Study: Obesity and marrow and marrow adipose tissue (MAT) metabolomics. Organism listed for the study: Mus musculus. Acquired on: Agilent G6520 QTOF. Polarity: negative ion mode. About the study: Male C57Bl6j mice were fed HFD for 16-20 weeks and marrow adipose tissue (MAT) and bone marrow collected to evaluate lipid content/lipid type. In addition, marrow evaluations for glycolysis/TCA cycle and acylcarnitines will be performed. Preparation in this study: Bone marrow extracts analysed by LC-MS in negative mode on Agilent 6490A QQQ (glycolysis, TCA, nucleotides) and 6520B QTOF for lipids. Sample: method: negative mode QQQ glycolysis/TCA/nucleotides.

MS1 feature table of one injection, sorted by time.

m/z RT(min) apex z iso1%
248.894 8.71 9.8e2 - -
838.678 8.71 9.6e2 - -
948.626 8.71 9.6e2 - -
917.666 8.71 9.5e2 - -
859.690 8.71 9.3e2 - -
826.903 8.71 9.3e2 - -
1196.552 8.71 9.1e2 - -
971.623 8.71 8.9e2 - -
960.644 8.71 8.8e2 - -
157.011 8.71 8.7e2 - -
698.799 8.71 8.2e2 - -
808.689 8.71 7.9e2 - -
622.827 8.72 2.3e3 - -
1028.641 8.72 2.2e3 - -
864.704 8.72 1.9e3 - -
680.954 8.72 1.9e3 - -
670.815 8.72 1.7e3 - -
400.869 8.72 1.6e3 - -
840.734 8.72 1.5e3 - -
662.746 8.72 1.5e3 - -
758.742 8.72 1.5e3 - -
1104.584 8.72 1.4e3 1 56
556.782 8.72 1.3e3 - -
918.664 8.72 1.1e3 - -
812.688 8.72 1.1e3 - -
870.670 8.72 1.0e3 - -
1124.584 8.72 9.6e2 - -
936.661 8.72 8.8e2 - -
738.991 8.72 8.5e2 - -
1074.582 8.72 8.4e2 - -
241.217 8.72 8.4e2 - -
648.803 8.72 8.3e2 - -
1098.588 8.72 8.3e2 - -
1187.534 8.72 8.0e2 - -
1154.568 8.74 2.4e3 - -
970.661 8.74 1.4e3 - -
1022.627 8.74 1.2e3 - -
744.906 8.74 1.1e3 - -
1076.605 8.74 1.0e3 - -
1014.627 8.74 9.8e2 - -
828.694 8.74 9.4e2 - -
620.837 8.74 9.2e2 - -
550.781 8.74 9.0e2 - -
664.744 8.74 8.8e2 - -
1060.588 8.74 8.4e2 - -
965.649 8.74 8.1e2 - -
227.202 8.76 1.9e3 - -
730.724 8.76 1.7e3 - -
662.905 8.76 1.4e3 - -
298.925 8.76 1.1e3 - -
1130.584 8.76 1.1e3 - -
1020.606 8.76 1.1e3 - -
1178.574 8.76 9.4e2 - -
354.865 8.76 9.3e2 - -
616.891 8.76 8.8e2 - -
846.653 8.76 8.7e2 - -
1081.581 8.76 8.2e2 - -
917.646 8.77 9.8e2 - -
1144.558 8.77 9.5e2 - -
865.669 8.77 8.7e2 - -
1044.600 8.77 8.1e2 - -
638.854 8.79 1.6e3 - -
143.028 8.79 1.5e3 - -
884.679 8.79 1.4e3 - -
452.810 8.79 9.5e2 - -
646.873 8.81 2.2e3 - -
508.855 8.81 1.6e3 - -
534.815 8.81 1.1e3 - -
1102.576 8.81 1.1e3 - -
696.986 8.81 1.1e3 - -
200.889 8.81 1.1e3 - -
238.968 8.81 1.0e3 - -
576.821 8.81 9.5e2 - -
924.661 8.81 9.5e2 - -
1101.581 8.81 8.7e2 - -
282.252 8.82 2.1e3 - -
980.640 8.82 1.7e3 - -
894.648 8.82 1.5e3 - -
704.909 8.82 1.5e3 - -
778.712 8.82 1.3e3 - -
440.865 8.82 1.2e3 - -
946.668 8.82 1.1e3 - -
143.032 8.82 1.1e3 - -
575.986 8.82 1.0e3 - -
950.631 8.82 9.4e2 - -
754.751 8.82 8.9e2 - -
486.969 8.82 8.3e2 - -
598.860 8.84 2.9e3 - -
540.829 8.84 2.3e3 - -
412.901 8.84 2.0e3 - -
728.718 8.84 1.9e3 - -
1000.607 8.84 1.9e3 - -
556.859 8.84 1.9e3 - -
303.233 8.84 1.5e3 - -
1058.584 8.84 1.2e3 - -
788.678 8.84 1.2e3 - -
269.247 8.84 1.2e3 - -
532.820 8.84 1.1e3 - -
247.985 8.84 1.1e3 - -
632.861 8.84 1.1e3 - -
1088.589 8.84 1.0e3 - -
1158.539 8.84 1.0e3 - -
129.050 8.84 9.9e2 - -
694.802 8.84 9.6e2 - -
1184.542 8.84 9.4e2 - -
831.688 8.84 9.3e2 - -
893.646 8.84 8.9e2 - -
835.694 8.84 8.0e2 - -
428.018 8.84 7.9e2 - -
550.857 8.86 1.8e3 - -
834.704 8.86 1.8e3 - -
998.613 8.86 1.7e3 - -
280.237 8.86 1.5e3 - -
860.688 8.86 1.3e3 - -
876.670 8.86 1.1e3 - -
770.710 8.86 1.1e3 - -
850.721 8.86 1.0e3 - -
912.655 8.86 9.9e2 - -
916.690 8.86 9.8e2 - -
892.662 8.86 9.7e2 - -
1182.552 8.86 9.7e2 - -
994.629 8.86 8.7e2 - -
1180.548 8.86 8.1e2 - -
446.899 8.87 1.1e3 - -
1052.611 8.87 1.1e3 - -
1050.597 8.87 1.1e3 - -
624.752 8.87 1.0e3 - -
908.675 8.87 1.0e3 - -
624.836 8.87 1.0e3 - -
937.652 8.87 9.9e2 - -
936.638 8.87 9.0e2 - -
1105.574 8.87 8.5e2 - -
1076.588 8.87 8.0e2 - -
718.766 8.89 1.8e3 - -
874.673 8.89 1.5e3 - -
1025.615 8.89 1.0e3 - -
768.866 8.89 1.0e3 - -
1136.568 8.89 9.8e2 - -
1188.543 8.89 9.7e2 - -
941.650 8.89 9.0e2 - -
680.954 8.91 1.9e3 - -
768.731 8.91 1.2e3 - -
364.979 8.91 1.1e3 - -
934.647 8.91 1.1e3 - -
149.046 8.91 9.9e2 - -
1018.614 8.91 9.9e2 - -
241.218 8.91 9.3e2 - -
1122.571 8.91 8.9e2 - -
1101.566 8.91 8.7e2 - -
982.632 8.92 1.4e3 - -
758.752 8.92 1.2e3 - -
1001.603 8.92 9.2e2 - -
624.802 8.92 9.1e2 - -
574.747 8.92 9.1e2 - -
882.700 8.94 1.6e3 - -
198.974 8.94 1.5e3 - -
566.895 8.94 1.3e3 - -
628.822 8.94 1.3e3 - -
428.854 8.94 1.3e3 - -
591.015 8.94 1.1e3 - -
846.652 8.94 1.0e3 - -
592.937 8.94 1.0e3 - -
1036.605 8.94 1.0e3 - -
1002.607 8.94 9.9e2 - -
1056.590 8.94 9.6e2 - -
362.815 8.94 8.5e2 - -
608.905 8.94 8.4e2 - -
836.678 8.96 1.7e3 - -
1086.605 8.96 1.3e3 - -
964.677 8.96 1.1e3 - -
812.687 8.96 1.0e3 - -
1156.537 8.96 1.0e3 - -
1078.578 8.96 1.0e3 - -
966.663 8.96 1.0e3 - -
1038.608 8.96 9.7e2 - -
770.722 8.96 9.5e2 - -
1042.612 8.96 9.1e2 - -
995.613 8.96 8.3e2 - -
575.997 8.96 8.1e2 - -
704.827 8.97 1.4e3 - -
710.826 8.97 1.2e3 - -
826.696 8.97 1.1e3 - -
838.665 8.97 1.0e3 - -
248.897 8.97 9.6e2 - -
976.611 8.97 9.5e2 - -
772.723 8.97 8.6e2 - -
786.912 8.97 8.5e2 - -
656.993 8.99 1.8e3 - -
510.852 8.99 1.2e3 - -
786.700 8.99 1.1e3 - -
704.913 8.99 1.1e3 - -
831.679 8.99 1.0e3 - -
928.631 8.99 8.4e2 - -
862.669 8.99 8.4e2 - -
817.670 8.99 8.1e2 - -
1096.571 8.99 8.0e2 - -
551.026 9.01 1.5e3 - -
788.689 9.01 1.1e3 - -
1060.570 9.01 9.2e2 - -
924.649 9.01 9.1e2 - -
996.613 9.01 8.8e2 - -
364.811 9.01 8.5e2 - -
656.879 9.02 1.5e3 - -
922.682 9.02 1.2e3 - -
712.743 9.02 1.1e3 - -
865.659 9.02 9.8e2 - -
364.974 9.02 9.5e2 - -
440.869 9.02 9.3e2 - -
161.045 9.02 8.6e2 - -
729.709 9.02 8.0e2 - -
776.742 9.04 1.3e3 - -
460.842 9.04 1.1e3 - -
932.648 9.04 1.0e3 - -
970.643 9.04 9.3e2 - -
942.639 9.06 1.2e3 - -
364.980 9.06 1.2e3 - -
1164.534 9.06 1.2e3 - -
1080.583 9.06 1.1e3 - -
1042.590 9.06 1.1e3 - -
841.656 9.06 1.0e3 - -
916.673 9.06 9.7e2 - -
834.688 9.07 1.7e3 - -
686.832 9.07 1.3e3 - -
860.706 9.07 1.2e3 - -
934.634 9.07 1.2e3 - -
1082.580 9.07 1.1e3 - -
288.891 9.07 9.1e2 - -
652.797 9.07 9.0e2 - -
854.684 9.07 9.0e2 - -
1162.542 9.07 8.8e2 - -
1186.551 9.07 8.8e2 - -
460.928 9.07 8.7e2 - -
936.656 9.07 8.2e2 - -
730.713 9.09 1.7e3 - -
486.890 9.09 1.6e3 - -
428.848 9.09 1.3e3 - -
948.614 9.09 1.1e3 - -
830.676 9.09 9.5e2 - -
908.661 9.09 9.3e2 - -
838.677 9.09 9.2e2 - -
712.756 9.09 9.0e2 - -
1108.563 9.09 8.2e2 - -
470.860 9.11 1.7e3 - -
580.890 9.11 1.6e3 - -
576.741 9.11 1.4e3 - -
550.783 9.11 1.3e3 - -
942.654 9.11 1.1e3 - -
534.895 9.11 1.1e3 - -
566.803 9.11 1.0e3 - -
606.790 9.11 1.0e3 - -
964.665 9.11 9.7e2 - -
1076.586 9.11 8.8e2 1 92
484.812 9.11 8.5e2 - -
772.708 9.11 8.2e2 - -
452.894 9.12 1.6e3 - -
638.942 9.12 1.4e3 - -
770.712 9.12 1.2e3 - -
892.663 9.12 1.1e3 - -
354.863 9.12 1.1e3 - -
1086.591 9.12 1.1e3 - -
936.636 9.12 9.5e2 - -
812.696 9.12 9.5e2 - -
811.687 9.12 8.6e2 - -
176.984 9.14 1.9e3 - -
444.977 9.14 1.2e3 - -
712.739 9.14 1.0e3 - -
840.706 9.14 1.0e3 - -
837.667 9.14 9.6e2 - -
672.757 9.14 8.9e2 - -
492.825 9.16 2.2e3 - -
604.786 9.16 1.6e3 - -
788.678 9.16 1.4e3 - -
828.680 9.16 1.2e3 - -
952.611 9.16 1.2e3 - -
143.029 9.16 1.1e3 - -
818.696 9.16 1.1e3 - -
1050.593 9.16 1.0e3 - -
486.813 9.16 9.6e2 - -
792.736 9.16 8.9e2 - -
282.974 9.16 8.1e2 - -
510.853 9.17 1.4e3 - -
686.846 9.17 1.3e3 - -
662.819 9.17 1.3e3 - -
149.045 9.17 1.1e3 - -
1058.571 9.17 1.1e3 - -
241.217 9.17 1.1e3 - -
1134.586 9.17 1.1e3 - -
517.956 9.17 1.0e3 - -
889.649 9.17 1.0e3 - -
844.644 9.17 9.9e2 - -
944.628 9.17 9.9e2 - -
1040.586 9.17 9.7e2 - -
893.643 9.17 8.3e2 - -
1060.565 9.17 8.0e2 - -
633.027 9.17 7.9e2 - -
468.862 9.19 2.5e3 - -
768.714 9.19 1.6e3 - -
556.782 9.19 1.6e3 - -
656.908 9.19 1.3e3 - -
990.618 9.19 1.2e3 - -
758.731 9.19 1.2e3 - -
460.836 9.19 1.2e3 - -
532.818 9.19 1.1e3 - -
950.621 9.19 1.1e3 - -
200.890 9.19 1.0e3 - -
1040.600 9.19 9.5e2 - -
822.682 9.19 8.4e2 - -
402.891 9.21 2.3e3 - -
590.942 9.21 2.0e3 - -
662.748 9.21 1.8e3 - -
622.753 9.21 1.6e3 - -
768.728 9.21 1.5e3 - -
552.856 9.21 1.3e3 - -
258.849 9.21 1.1e3 - -
1002.608 9.21 1.1e3 - -
240.882 9.21 1.1e3 - -
954.612 9.21 9.0e2 - -
1001.596 9.21 8.8e2 - -
1116.526 9.21 8.7e2 - -
484.895 9.22 2.0e3 - -
542.838 9.22 1.1e3 - -
346.848 9.22 1.1e3 - -
306.025 9.22 9.6e2 - -
528.740 9.22 8.6e2 - -
992.592 9.22 8.6e2 - -
296.927 9.24 1.3e3 - -
632.948 9.24 1.2e3 - -
217.033 9.24 1.0e3 - -
838.676 9.24 9.0e2 - -
992.619 9.24 8.1e2 - -
256.851 9.25 1.2e3 - -
740.697 9.25 1.2e3 - -
999.613 9.25 1.1e3 - -
664.761 9.25 1.1e3 - -
484.817 9.25 1.0e3 - -
585.345 9.25 9.6e2 - -
340.853 9.25 8.7e2 - -
1188.542 9.25 8.6e2 - -
592.933 9.25 8.4e2 - -
1130.556 9.25 8.2e2 - -
462.848 9.25 8.1e2 - -
1162.556 9.25 8.0e2 - -
494.905 9.27 1.9e3 - -
192.992 9.27 1.3e3 - -
566.896 9.27 1.2e3 - -
652.803 9.27 1.2e3 - -
844.654 9.27 1.1e3 - -
526.821 9.27 1.0e3 - -
896.656 9.27 8.4e2 - -
868.669 9.27 8.1e2 - -
532.903 9.29 2.8e3 - -
404.888 9.29 1.6e3 - -
574.747 9.29 1.2e3 - -
269.248 9.29 1.1e3 - -
282.893 9.30 1.8e3 - -
508.854 9.30 1.7e3 - -
580.902 9.30 1.6e3 - -
322.886 9.30 1.3e3 - -
846.641 9.30 1.3e3 1 61
624.751 9.30 1.2e3 - -
576.747 9.30 1.1e3 - -
870.650 9.30 1.1e3 - -
722.705 9.30 1.0e3 - -
1042.583 9.30 9.7e2 - -
662.904 9.30 9.6e2 - -
759.692 9.30 9.3e2 1 73
158.062 9.30 8.6e2 - -
924.638 9.30 8.5e2 - -
380.931 9.30 8.3e2 - -
526.741 9.30 8.1e2 - -
902.634 9.30 8.0e2 - -
680.711 9.32 1.2e3 - -
446.817 9.32 1.1e3 - -
990.633 9.32 9.9e2 - -
346.852 9.32 9.3e2 - -
364.976 9.32 8.3e2 - -
648.803 9.32 8.0e2 - -
876.672 9.34 1.1e3 - -
850.701 9.34 9.5e2 - -
369.982 9.34 9.1e2 - -
155.047 9.35 1.9e3 - -
614.899 9.35 1.3e3 - -
534.903 9.35 9.9e2 - -
165.040 9.37 2.8e3 - -
778.708 9.37 1.4e3 - -
238.965 9.37 8.4e2 - -
994.621 9.37 8.3e2 - -
787.688 9.37 8.0e2 - -
320.889 9.39 1.8e3 - -
330.899 9.39 1.7e3 - -
522.868 9.39 1.6e3 - -
874.690 9.39 1.5e3 - -
532.820 9.39 1.4e3 - -
476.857 9.39 1.0e3 - -
682.712 9.39 9.7e2 - -
918.661 9.39 9.6e2 - -
1024.607 9.39 9.6e2 - -
854.689 9.39 8.9e2 - -
1108.564 9.39 8.7e2 - -
917.652 9.39 8.6e2 - -
